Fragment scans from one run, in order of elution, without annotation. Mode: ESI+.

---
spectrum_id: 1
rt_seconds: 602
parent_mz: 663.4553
peakList:
  136.9843: 11
  327.0661: 38
  328.0709: 9
  383.1329: 34
  384.1343: 11
  439.1982: 44
  440.2023: 12
  495.2630: 86
  496.2666: 31
  497.2666: 11
  551.3300: 35
  552.3284: 20
  607.3881: 50
  663.4584: 100

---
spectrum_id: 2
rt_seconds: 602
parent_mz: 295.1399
peakList:
  120.9617: 6
  122.0481: 6
  123.0144: 22
  125.1134: 6
  164.0585: 8
  168.0533: 7
  177.0652: 7
  183.0446: 7
  195.0800: 16
  221.0970: 7
  235.1274: 8
  237.0957: 17
  293.1217: 29
  295.1383: 100

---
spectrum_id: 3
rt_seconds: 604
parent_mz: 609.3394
peakList:
  123.0139: 2
  209.0620: 1
  224.1210: 1
  236.1180: 1
  265.1616: 1
  311.1419: 2
  319.0948: 1
  471.2071: 1
  487.3070: 2
  606.4141: 2
  607.3156: 4
  607.3813: 1
  607.4245: 2
  609.3389: 100

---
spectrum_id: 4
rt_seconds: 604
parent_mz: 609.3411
peakList:
  123.0135: 2
  179.0469: 1
  221.0970: 2
  251.0723: 2
  255.1098: 2
  269.1206: 2
  349.1237: 2
  353.1553: 2
  439.2004: 1
  551.2786: 2
  607.3304: 8
  607.3810: 2
  607.4224: 3
  609.3395: 100

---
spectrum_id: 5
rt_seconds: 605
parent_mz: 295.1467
peakList:
  90.9452: 83
  123.0149: 43
  124.9951: 24
  134.9803: 28
  138.0339: 26
  177.0672: 24
  179.0466: 64
  180.0541: 32
  207.0884: 36
  235.1140: 31
  237.0965: 81
  293.1236: 100
  293.1596: 75
  293.2002: 59

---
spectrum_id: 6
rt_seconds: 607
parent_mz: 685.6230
peakList:
  136.9844: 47
  138.9799: 43
  152.9810: 34
  170.9924: 16
  178.9903: 16
  181.0676: 17
  195.0824: 19
  237.0913: 26
  407.2934: 100
  408.2970: 19
  409.2280: 16
  683.4199: 16
  683.4904: 21
  685.6129: 49

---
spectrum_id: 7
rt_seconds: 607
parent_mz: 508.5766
peakList:
  254.2699: 1
  256.2859: 3
  284.2824: 1
  284.3188: 1
  506.2589: 1
  508.5777: 100

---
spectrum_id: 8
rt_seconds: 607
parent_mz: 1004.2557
peakList:
  207.0112: 12
  266.9866: 9
  337.1519: 11
  355.0595: 17
  356.0636: 13
  357.0598: 9
  371.0999: 12
  372.0973: 12
  422.1240: 10
  481.2425: 14
  519.2608: 11
  587.5268: 9
  1001.3019: 15
  1004.2499: 100

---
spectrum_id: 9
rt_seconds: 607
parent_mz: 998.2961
peakList:
  223.0466: 31
  266.9844: 73
  267.9873: 25
  281.0412: 40
  299.0471: 64
  341.0102: 41
  355.0605: 100
  356.0641: 41
  357.0648: 25
  359.0180: 33
  371.0912: 59
  417.0454: 24
  429.0891: 33
  445.1187: 73

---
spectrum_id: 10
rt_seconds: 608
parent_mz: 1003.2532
peakList:
  281.0373: 16
  299.0533: 10
  341.0068: 14
  355.0610: 21
  356.0580: 11
  359.0176: 14
  371.0956: 45
  372.0944: 22
  373.0895: 10
  429.0834: 12
  445.1195: 16
  446.1125: 19
  503.0935: 12
  1003.2521: 100

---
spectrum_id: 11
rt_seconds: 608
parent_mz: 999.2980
peakList:
  207.0130: 27
  223.0440: 31
  225.0267: 32
  266.9881: 24
  281.0410: 26
  284.9965: 23
  299.0502: 19
  341.0105: 37
  355.0597: 100
  371.0904: 45
  372.0969: 18
  429.0906: 39
  505.1037: 17
  519.1409: 26

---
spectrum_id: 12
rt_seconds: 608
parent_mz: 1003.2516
peakList:
  147.0468: 15
  223.0492: 24
  266.9855: 27
  281.0413: 16
  299.0500: 16
  341.0096: 15
  355.0629: 55
  356.0627: 26
  359.0229: 17
  371.0941: 51
  372.0891: 28
  431.0865: 18
  504.1150: 18
  1003.2498: 100

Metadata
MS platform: maXis
Run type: blank
Dataset: 20200205 FecalKit LCMS Evaluation
